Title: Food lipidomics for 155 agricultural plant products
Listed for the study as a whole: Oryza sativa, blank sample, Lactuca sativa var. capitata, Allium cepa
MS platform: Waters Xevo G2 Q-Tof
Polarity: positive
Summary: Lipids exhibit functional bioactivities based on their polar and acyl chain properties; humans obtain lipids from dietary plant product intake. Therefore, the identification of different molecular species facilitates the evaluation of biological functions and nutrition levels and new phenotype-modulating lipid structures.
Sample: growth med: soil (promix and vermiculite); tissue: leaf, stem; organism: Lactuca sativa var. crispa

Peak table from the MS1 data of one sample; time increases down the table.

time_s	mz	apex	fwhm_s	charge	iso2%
4	147.930	9.2e2	4	-	-
4	118.089	4.7e2	3	-	-
5	171.150	3.4e2	2	-	-
6	190.958	3.9e2	2	-	-
6	188.959	6.5e2	7	-	-
6	146.976	5.4e2	3	-	-
7	147.936	5.1e2	1	-	-
9	105.956	4.0e2	2	-	-
10	197.002	5.1e2	3	-	-
11	188.962	5.2e2	3	-	-
12	170.130	5.2e2	2	-	-
12	118.091	3.2e2	4	-	-
13	199.169	3.7e2	4	-	-
13	365.105	1.6e3	1	-	-
14	204.060	5.0e2	2	-	-
14	147.932	7.1e2	7	-	-
15	180.087	1.3e3	1	-	-
15	316.193	7.5e2	3	-	-
15	184.080	1.3e3	2	-	-
15	500.151	1.0e3	4	1	-
15	263.019	6.4e2	2	-	-
15	204.054	5.5e2	5	-	-
15	383.074	4.2e2	2	-	-
15	220.031	4.2e2	2	-	-
15	483.125	1.1e3	5	-	-
15	565.169	9.2e2	2	-	-
15	621.147	8.6e2	1	-	-
15	203.115	6.7e2	2	-	-
15	169.083	6.2e2	2	-	-
15	704.251	4.6e2	1	-	-
15	170.155	1.3e3	4	-	-
15	411.109	8.2e2	3	-	-
15	335.109	5.9e2	2	-	-
15	140.070	5.2e2	2	-	-
15	217.078	4.4e2	1	-	-
15	111.056	4.1e2	3	-	-
15	428.123	3.3e2	2	-	-
16	145.049	1.7e3	3	-	-
16	122.925	7.1e2	1	-	-
16	207.140	5.7e2	2	-	-
